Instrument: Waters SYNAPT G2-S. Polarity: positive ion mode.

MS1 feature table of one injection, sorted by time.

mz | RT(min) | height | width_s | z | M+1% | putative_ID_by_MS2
721.505 | 1.18 | 7.1e5 | 13 | 1 | 45 |
663.452 | 1.18 | 5.9e5 | 13 | 1 | 42 |
327.078 | 1.18 | 9.5e4 | 20 | - | - |
701.407 | 1.18 | 8.4e4 | 13 | - | - |
607.389 | 1.18 | 4.0e4 | 17 | 1 | 43 |
680.478 | 1.18 | 3.0e4 | 24 | - | - |
848.767 | 1.18 | 1.9e3 | 17 | - | - |
337.273 | 1.24 | 2.2e4 | 25 | - | - |
599.388 | 1.24 | 1.9e4 | 21 | - | - |
533.346 | 1.24 | 1.2e4 | 21 | - | - |
577.516 | 1.24 | 5.9e3 | 13 | - | - |
267.210 | 1.24 | 5.2e3 | 12 | - | - |
128.062 | 1.24 | 2.5e3 | 21 | - | - |
461.286 | 1.33 | 1.6e5 | 22 | - | - |
385.273 | 1.33 | 1.4e5 | 14 | 1 | 24 |
423.330 | 1.33 | 6.8e4 | 14 | - | - |
119.086 | 1.33 | 5.7e4 | 22 | - | - |
195.123 | 1.33 | 2.0e4 | 22 | - | - |
300.217 | 1.33 | 1.6e4 | 14 | - | - |
239.149 | 1.33 | 1.4e4 | 22 | - | - |
133.086 | 1.33 | 1.4e4 | 22 | - | - |
316.320 | 1.33 | 1.1e4 | 14 | - | - |
177.112 | 1.33 | 7.4e3 | 22 | - | - |
479.276 | 1.33 | 6.9e3 | 29 | - | - |
283.175 | 1.33 | 5.6e3 | 26 | - | - |
468.387 | 1.33 | 5.3e3 | 12 | - | - |
133.065 | 1.33 | 5.1e3 | 17 | - | - |
459.303 | 1.33 | 4.3e3 | 29 | - | - |
105.070 | 1.33 | 3.8e3 | 14 | - | - |
135.081 | 1.33 | 3.4e3 | 25 | - | - |
118.065 | 1.33 | 3.0e3 | 21 | - | - |
145.101 | 1.33 | 2.7e3 | 21 | - | - |
123.117 | 1.33 | 2.1e3 | 26 | - | - |
121.101 | 1.33 | 2.1e3 | 25 | - | - |
331.208 | 1.33 | 2.1e3 | 21 | - | - |
457.272 | 1.33 | 1.3e3 | 29 | - | - |
660.487 | 1.39 | 6.1e4 | 21 | - | - |
556.440 | 1.39 | 5.1e3 | 14 | - | - |
812.519 | 1.39 | 3.9e3 | 26 | - | - |
327.201 | 1.39 | 2.5e3 | 29 | - | - |
693.455 | 1.39 | 1.4e3 | 26 | - | - |
749.539 | 1.47 | 7.0e3 | 21 | - | - |
489.318 | 1.47 | 6.4e3 | 26 | - | - |
165.049 | 1.47 | 5.1e3 | 17 | - | - |
844.523 | 1.59 | 6.9e5 | 21 | - | - |
846.534 | 1.59 | 1.9e5 | 21 | - | - |
820.584 | 1.59 | 4.3e4 | 16 | - | - |
575.502 | 1.59 | 3.5e4 | 25 | - | - |
842.508 | 1.59 | 3.0e4 | 21 | 1 | 53 |
782.567 | 1.68 | 2.8e6 | 14 | 1 | 45 |
784.580 | 1.68 | 1.1e6 | 14 | 1 | 36 |
780.551 | 1.68 | 9.9e5 | 14 | 1 | 44 |
786.597 | 1.68 | 5.5e5 | 14 | 1 | 37 |
838.557 | 1.68 | 1.7e5 | 14 | 1 | 44 |
778.535 | 1.68 | 7.4e4 | 14 | 1 | 44 |
768.550 | 1.68 | 6.7e4 | 14 | - | - |
770.564 | 1.68 | 3.1e4 | 18 | - | - |
818.507 | 1.68 | 2.0e4 | 18 | 1 | 50 |
842.586 | 1.68 | 1.7e4 | 26 | - | - |
795.513 | 1.68 | 8.3e3 | 35 | - | - |
761.444 | 1.68 | 5.6e3 | 23 | - | - |
842.634 | 1.68 | 2.8e3 | 23 | - | - |
415.035 | 1.68 | 1.9e3 | 181 | - | - |
758.567 | 1.74 | 6.2e6 | 14 | 1 | 49 | C42H81NO8P+
756.551 | 1.74 | 8.1e5 | 14 | 1 | 43 |
732.551 | 1.74 | 1.8e5 | 25 | - | - |
791.557 | 1.74 | 9.4e4 | 21 | 1 | 71 |
772.546 | 1.74 | 8.8e4 | 13 | 1 | 40 |
766.532 | 1.74 | 7.5e4 | 14 | - | - |
797.529 | 1.74 | 7.3e4 | 18 | - | - |
744.550 | 1.74 | 4.6e4 | 21 | - | - |
623.501 | 1.74 | 3.9e4 | 21 | - | - |
824.565 | 1.74 | 3.6e4 | 18 | - | - |
746.565 | 1.74 | 2.2e4 | 26 | - | - |
755.539 | 1.74 | 2.2e4 | 26 | - | - |
812.540 | 1.74 | 2.0e4 | 18 | - | - |
625.515 | 1.74 | 2.0e4 | 17 | - | - |
817.575 | 1.74 | 1.7e4 | 23 | - | - |
125.000 | 1.74 | 1.5e4 | 18 | - | - |
836.539 | 1.74 | 1.3e4 | 18 | 1 | 51 |
824.543 | 1.74 | 1.3e4 | 26 | - | - |
800.532 | 1.74 | 6.8e3 | 13 | - | - |
760.476 | 1.74 | 3.7e3 | 26 | - | - |
184.073 | 1.82 | 4.4e5 | 18 | 1 | 5 |
365.156 | 1.82 | 7.8e4 | 23 | - | - |
627.532 | 1.82 | 7.1e4 | 17 | 1 | 42 |
385.273 | 1.82 | 6.7e4 | 17 | 1 | 26 |
594.374 | 1.82 | 4.3e4 | 23 | - | - |
599.501 | 1.82 | 3.5e4 | 17 | 1 | 40 |
784.488 | 1.82 | 2.2e4 | 25 | - | - |
796.521 | 1.82 | 2.0e4 | 67 | - | - |
313.273 | 1.82 | 2.0e4 | 23 | - | - |
830.513 | 1.82 | 1.9e4 | 17 | - | - |
337.273 | 1.82 | 1.8e4 | 26 | - | - |
339.288 | 1.82 | 1.6e4 | 17 | - | - |
686.435 | 1.82 | 1.5e4 | 30 | - | - |
808.512 | 1.82 | 1.0e4 | 26 | - | - |
804.499 | 1.82 | 5.4e3 | 38 | - | - |
445.289 | 1.82 | 3.1e3 | 55 | - | - |
305.157 | 1.88 | 6.7e3 | 16 | - | - |
